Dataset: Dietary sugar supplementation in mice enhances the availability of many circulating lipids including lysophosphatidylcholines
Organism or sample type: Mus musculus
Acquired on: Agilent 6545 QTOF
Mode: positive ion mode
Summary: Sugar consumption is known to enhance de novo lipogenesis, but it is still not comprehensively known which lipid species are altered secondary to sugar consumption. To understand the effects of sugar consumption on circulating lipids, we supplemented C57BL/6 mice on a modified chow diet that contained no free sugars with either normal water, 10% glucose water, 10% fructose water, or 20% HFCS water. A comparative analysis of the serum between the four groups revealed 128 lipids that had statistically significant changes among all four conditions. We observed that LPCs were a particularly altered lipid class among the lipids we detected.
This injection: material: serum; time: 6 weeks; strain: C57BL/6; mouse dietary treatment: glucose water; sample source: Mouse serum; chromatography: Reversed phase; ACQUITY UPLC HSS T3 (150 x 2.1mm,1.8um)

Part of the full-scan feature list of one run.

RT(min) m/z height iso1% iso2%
13.83 482.5 4.5e2 - -
13.84 352.9 3.0e2 - -
13.84 440.4 2.9e2 - -
13.85 374.9 2.6e2 - -
13.86 445.4 3.3e2 - -
13.87 892.5 3.1e2 - -
13.87 520.4 2.4e2 - -
13.88 352.4 5.2e2 - -
13.89 572.4 4.1e2 - -
13.89 708.6 2.8e2 - -
13.92 352.9 2.7e2 - -
13.98 163.0 2.3e2 - -
13.99 704.5 3.0e2 - -
13.99 660.5 2.8e2 - -
14.00 484.4 3.6e2 - -
14.02 456.8 3.7e2 - -
14.04 744.5 3.0e2 - -
14.04 804.5 3.9e2 - -
14.04 672.4 2.6e2 - -
14.05 528.4 3.6e2 - -
14.06 236.9 3.4e2 - -
14.06 708.5 3.4e2 - -
14.06 352.9 3.3e2 - -
14.06 892.5 3.0e2 - -
14.07 572.9 3.8e2 - -
14.11 366.4 5.1e2 - -
14.13 936.6 2.5e2 - -
14.16 675.5 3.8e2 - -
14.17 264.9 1.2e3 - -
14.17 864.5 2.4e2 - -
14.18 284.3 3.7e2 - -
14.19 828.6 1.6e3 53 25
14.19 824.5 1.3e3 35 -
14.19 219.2 1.6e3 - -
14.19 806.5 1.5e3 54 -
14.20 843.6 5.0e2 - -
14.20 806.6 4.4e2 - -
14.20 572.9 3.3e2 - -
14.21 842.6 5.5e2 - -
14.23 286.9 4.5e2 - -
14.23 515.4 3.4e2 - -
14.24 878.6 3.4e2 - -
14.30 682.8 4.0e2 - -
14.32 823.6 3.0e2 - -
14.33 224.9 4.4e2 - -
14.34 572.4 4.2e2 - -
14.35 778.5 3.5e2 - -
14.39 804.5 4.2e2 - -
14.40 670.5 5.6e2 - -
14.41 740.5 5.1e2 - -
14.41 806.6 3.3e2 - -
14.41 704.5 3.1e2 - -
14.42 775.6 2.9e2 - -
14.43 723.5 4.8e2 - -
14.43 660.5 2.8e2 - -
14.46 682.8 3.1e2 - -
14.50 425.3 3.5e2 - -
14.53 660.8 3.5e2 - -
14.53 236.9 3.1e2 - -
14.54 751.6 1.1e3 56 -
14.54 572.9 3.4e2 - -
14.55 484.4 2.3e2 - -
14.57 616.5 4.3e2 - -
14.58 716.4 3.0e2 - -
14.59 826.5 5.3e2 - -
14.62 806.6 4.7e2 - -
14.63 854.6 1.5e3 43 22
14.63 776.2 5.3e2 - -
14.63 892.5 3.5e2 - -
14.65 803.2 4.1e2 - -
14.65 778.2 3.6e2 - -
14.67 777.2 3.5e2 - -
14.67 660.8 2.8e2 - -
14.68 616.8 3.3e2 - -
14.69 554.4 7.4e2 - -
14.72 484.4 3.4e2 - -
14.73 519.4 1.5e3 33 -
14.73 606.5 1.4e3 46 23
14.73 541.4 1.2e3 50 -
14.73 620.5 7.3e2 41 -
14.73 284.3 3.9e2 - -
14.73 936.6 2.3e2 - -
14.74 501.4 4.8e2 - -
14.74 572.4 4.2e2 - -
14.75 903.5 6.2e2 72 -
14.75 1101.4 3.0e2 - -
14.76 599.5 1.5e3 56 -
14.76 859.5 1.1e3 59 -
14.82 652.5 9.0e2 57 -
14.82 701.7 8.6e2 61 -
14.82 621.6 7.3e2 - -
14.82 704.5 3.9e2 - -
14.82 551.3 3.7e2 - -
14.82 638.8 3.1e2 - -
14.82 638.4 1.7e3 34 -
14.82 362.3 1.6e3 - -
14.82 716.4 4.9e2 - -
14.82 727.7 4.7e2 - -
14.82 224.9 3.5e2 - -
14.83 388.4 1.1e3 34 -
14.83 568.4 8.9e2 - -
14.86 368.4 4.7e2 - -
14.87 528.4 4.6e2 - -
14.88 831.6 9.6e2 41 -
14.89 286.9 4.4e2 - -
14.91 575.5 4.0e2 - -
14.92 852.6 4.9e2 - -
14.92 832.6 3.3e2 - -
14.93 848.5 4.0e2 - -
14.94 537.5 5.5e2 - -
14.95 469.4 1.5e3 29 -
14.95 625.5 7.2e2 50 -
14.95 444.4 3.4e2 - -
14.95 731.5 2.7e2 - -
14.96 907.5 7.4e2 57 -
14.96 782.6 4.5e2 - -
14.96 536.5 1.4e3 - -
14.96 711.5 8.4e2 62 -
14.96 675.4 7.6e2 42 -
14.96 902.6 7.0e2 51 -
14.97 697.5 1.3e3 45 -
14.97 653.4 8.4e2 50 -
14.97 805.6 6.0e2 - -
14.97 780.6 4.8e2 - -
14.97 730.5 4.7e2 - -
14.97 885.5 4.2e2 - -
14.98 754.6 9.7e2 51 -
14.98 689.6 5.9e2 60 -
14.99 802.5 3.1e2 - -
15.00 691.4 6.6e2 - -
15.01 484.4 3.3e2 - -
15.01 806.6 2.8e2 - -
15.02 304.3 1.2e3 - -
15.02 781.6 8.1e2 - -
15.02 638.8 3.8e2 - -
15.06 449.4 4.2e2 - -
15.07 892.5 4.1e2 - -
15.08 305.3 2.9e2 - -
15.09 792.6 5.0e2 - -
15.09 224.9 3.8e2 - -
15.16 733.9 5.2e2 - -
15.16 1424.8 3.8e2 - -
15.17 1422.8 8.2e2 81 -
15.17 1400.8 8.0e2 74 -
15.17 734.4 5.1e2 - -
15.18 778.5 7.3e2 - -
15.21 779.5 3.6e2 - -
15.25 829.6 4.2e2 - -
15.26 978.5 4.6e2 - -
15.26 870.5 3.7e2 - -
15.26 484.4 3.4e2 - -
15.26 760.5 3.1e2 - -
15.27 907.5 3.2e2 - -
15.27 224.9 3.0e2 - -
15.27 553.4 2.5e2 - -
15.28 908.5 3.6e2 - -
15.28 783.6 3.2e2 - -
15.29 828.6 7.6e2 - -
15.29 736.6 4.7e2 - -
15.29 625.5 3.7e2 - -
15.30 447.3 3.9e2 - -
15.30 618.5 2.8e2 - -
15.30 808.6 9.5e2 - -
15.31 734.6 5.8e2 - -
15.35 803.6 4.2e2 - -
15.36 283.3 9.0e2 - -
15.37 318.3 1.7e3 24 -
15.38 332.3 8.7e2 - -
15.44 513.3 4.0e2 - -
15.45 447.3 3.6e2 - -
15.45 422.4 5.3e2 - -
15.48 484.4 3.4e2 - -
15.49 805.5 4.1e2 - -
15.50 542.4 9.6e2 44 -
15.50 804.6 7.3e2 53 -
15.51 607.5 3.7e2 - -
15.52 502.4 1.1e3 44 -
15.53 464.4 5.9e2 - -
15.53 543.4 4.2e2 - -
15.55 486.4 6.2e2 - -
15.55 551.5 5.4e2 - -
15.58 224.9 3.6e2 - -
15.59 616.5 4.2e2 - -
15.63 528.4 4.0e2 - -
15.64 864.5 2.8e2 - -
15.66 704.5 6.8e2 - -
15.66 445.4 5.7e2 - -
15.67 832.6 4.8e2 50 -
15.67 744.5 4.1e2 - -
15.67 708.5 3.1e2 - -
15.68 396.9 4.3e2 - -
15.68 227.0 3.1e2 - -
15.69 778.5 5.0e2 - -
15.69 740.6 3.9e2 - -
15.69 430.4 5.1e2 - -
15.70 637.5 4.0e2 - -
15.71 758.6 4.2e2 - -
15.71 716.4 3.5e2 - -
15.71 923.5 3.4e2 - -
15.71 284.3 3.2e2 - -
15.72 744.5 5.2e2 - -
15.72 793.5 4.3e2 72 -
15.72 901.5 3.7e2 - -
15.72 832.6 3.4e2 - -
15.74 741.5 4.0e2 - -
15.75 745.6 2.9e2 - -
15.76 887.5 6.4e2 - -
15.76 777.1 5.4e2 - -
15.77 864.6 1.0e3 48 -
15.77 1180.3 4.6e2 54 -
15.77 1049.5 3.3e2 - -
15.78 651.5 5.7e2 58 -
15.78 939.0 4.4e2 - -
15.78 915.5 2.8e2 - -
15.79 776.6 6.9e2 74 -
15.79 850.6 6.3e2 61 -
15.79 1509.1 5.2e2 80 -
15.79 927.5 4.8e2 - -
15.79 846.5 1.1e3 - -
15.79 830.1 1.0e3 - -
15.79 1260.8 3.9e2 - -
15.79 781.6 3.4e2 - -
15.79 893.5 2.7e2 - -
15.80 818.1 1.4e3 - -
15.80 184.1 8.7e2 - -
15.80 928.6 8.4e2 62 -
15.80 1623.6 5.8e2 90 -
15.80 1179.8 3.6e2 104 -
15.80 440.4 3.1e2 - -
15.81 933.5 3.4e2 - -
15.82 1005.5 1.6e3 31 -
15.82 1634.6 1.5e3 71 -
15.82 817.6 1.3e3 59 -
15.82 1624.1 7.3e2 36 -
15.82 1265.8 5.1e2 - -
15.82 1342.3 4.0e2 - -
15.82 1319.3 3.2e2 127 -
15.82 1261.8 2.6e2 - -
15.83 831.6 1.7e3 - -
15.83 1221.3 4.8e2 - -
15.83 1220.8 4.7e2 - -
15.83 1623.1 3.8e2 - -
15.83 1261.3 3.5e2 - -
15.83 1299.8 3.0e2 - -
15.83 1677.1 2.8e2 - -
15.84 1330.3 5.3e2 108 -
15.84 1319.8 5.0e2 - -
15.84 1274.3 4.3e2 - -
15.84 1265.3 4.1e2 125 -
15.84 1273.8 3.8e2 96 -
15.84 911.6 3.5e2 - -
15.84 783.6 1.1e3 32 -
15.85 1026.5 1.3e3 62 -
15.85 1330.8 7.2e2 - -
15.85 928.0 5.1e2 - -
15.85 770.6 5.1e2 - -
15.85 1341.8 4.2e2 - -
15.85 660.5 3.5e2 - -
15.86 864.6 8.3e2 - -
15.86 318.3 5.7e2 - -
15.86 939.0 5.0e2 - -
15.86 928.5 4.2e2 - -
15.86 892.5 4.0e2 - -
15.86 826.0 3.7e2 - -
15.86 1638.1 2.9e2 - -
15.87 886.5 1.3e3 - -
15.87 706.5 6.0e2 47 -
15.87 1341.3 2.9e2 - -
15.88 914.5 1.2e3 - -
15.88 888.5 5.9e2 - -
15.88 938.5 4.2e2 - -
15.88 847.5 3.6e2 - -
15.89 865.6 5.1e2 - -
15.90 465.4 1.0e3 - -
15.90 1048.5 7.6e2 - -
15.90 964.5 6.0e2 73 -
15.90 487.4 5.6e2 - -
15.91 552.5 1.4e3 38 -
15.91 566.5 5.6e2 - -
15.91 981.5 3.2e2 - -
15.92 805.6 5.1e2 - -
15.92 915.5 4.7e2 - -
15.94 445.4 4.3e2 - -
15.94 748.5 2.9e2 - -
15.95 852.3 3.3e2 - -
15.96 842.1 7.8e2 - -
15.96 283.3 6.8e2 - -
15.96 836.6 5.0e2 - -
15.96 716.6 4.8e2 - -
15.96 528.4 3.3e2 - -
15.97 922.6 1.6e3 53 -
15.97 870.5 1.4e3 55 -
15.97 738.6 1.3e3 52 -
15.97 760.5 4.1e2 - -
15.97 851.3 3.2e2 - -
15.98 850.3 3.5e2 - -
15.98 517.9 3.0e2 - -
15.98 660.5 2.9e2 - -
15.98 577.5 2.6e2 - -
15.98 841.6 8.2e2 64 -
15.98 199.0 5.7e2 - -
15.98 855.1 5.6e2 - -
15.98 751.6 4.6e2 - -
15.98 827.6 3.4e2 - -
15.98 1074.5 3.3e2 - -
15.99 939.5 1.4e3 41 -
15.99 1030.5 7.7e2 55 -
15.99 1052.5 5.2e2 - -
15.99 852.7 4.2e2 - -
15.99 990.5 3.4e2 - -
16.00 220.9 7.6e2 - -
16.00 912.5 6.0e2 - -
16.00 264.9 3.0e2 - -
16.02 242.9 7.2e2 - -
16.02 752.6 2.8e2 - -
16.07 528.4 3.1e2 - -
16.08 754.5 9.7e2 53 -
16.08 1107.5 6.0e2 - -
16.08 864.6 5.1e2 - -
16.08 616.5 4.8e2 - -
16.08 999.5 4.0e2 - -
16.08 1129.5 3.3e2 - -
16.08 704.5 3.0e2 - -
16.08 748.5 2.9e2 - -
16.08 283.3 9.2e2 - -
16.08 1085.5 6.0e2 48 -
16.09 770.6 6.2e2 70 -
16.10 429.4 1.4e3 44 -
16.10 925.5 9.5e2 58 -
16.10 524.6 3.0e2 - -
16.11 703.6 9.9e2 38 -
16.11 283.3 7.6e2 - -
16.11 805.6 5.1e2 - -
16.11 625.6 4.0e2 - -
16.12 988.7 1.7e3 53 19
16.14 908.6 2.7e2 - -
16.15 858.6 6.7e2 50 -
16.15 760.5 6.0e2 - -
16.15 851.6 3.5e2 - -
16.17 826.6 1.2e3 47 -
16.17 1669.1 5.9e2 103 -
16.17 1614.1 3.1e2 141 -
16.18 1691.1 3.6e2 139 -
16.18 840.6 1.5e3 59 -
16.20 793.6 1.0e3 - -
16.20 794.1 1.0e3 - -
16.21 1195.3 7.0e2 116 -
16.21 1259.3 3.9e2 - -
16.22 1195.8 1.0e3 - -
16.22 761.6 3.6e2 - -
16.22 1258.8 3.6e2 98 -
16.22 980.5 1.6e3 50 16
16.22 1586.1 9.5e2 124 -
16.23 385.3 9.4e2 - -
16.23 1208.8 3.8e2 - -
16.24 890.5 9.9e2 40 -
16.24 862.5 9.7e2 45 -
16.24 940.5 5.0e2 - -
16.26 1002.5 7.6e2 59 -
16.26 484.4 4.1e2 - -
16.27 817.6 1.2e3 46 -
16.27 818.1 6.8e2 - -
16.27 220.9 5.3e2 - -
16.27 1024.5 4.8e2 - -
16.27 748.5 2.5e2 - -
16.27 885.5 6.8e2 54 -
16.27 880.6 5.8e2 - -
16.27 332.3 4.2e2 - -
16.28 603.5 1.0e3 42 -
16.28 846.5 9.3e2 52 -
16.28 705.6 6.0e2 - -
16.28 863.6 4.6e2 - -
16.29 700.6 9.4e2 - -
16.29 793.1 9.4e2 - -
16.29 673.6 3.6e2 - -
16.30 898.6 7.5e2 68 -
16.30 915.5 5.7e2 - -
16.30 807.1 3.1e2 - -
16.31 738.5 3.7e2 - -
16.31 706.6 2.6e2 - -
16.32 1171.8 5.6e2 - -
16.32 1171.3 4.7e2 - -
16.32 1196.8 3.9e2 - -
16.33 806.1 1.1e3 - -
16.33 1184.3 8.7e2 89 -
16.33 1590.1 5.4e2 77 -
16.33 821.6 5.0e2 - -
16.33 795.1 4.0e2 - -
16.34 790.5 8.1e2 47 -
16.34 1562.1 5.0e2 136 -
16.34 1006.5 4.3e2 - -
16.34 522.6 4.1e2 - -
16.35 1566.1 1.7e3 102 -
16.35 1184.8 1.1e3 36 -
16.35 1482.1 5.7e2 - -
16.35 1564.6 3.8e2 - -
16.35 538.5 2.6e2 - -
16.35 1227.3 2.6e2 - -
16.35 795.6 2.6e2 - -
16.36 1480.1 1.4e3 75 -
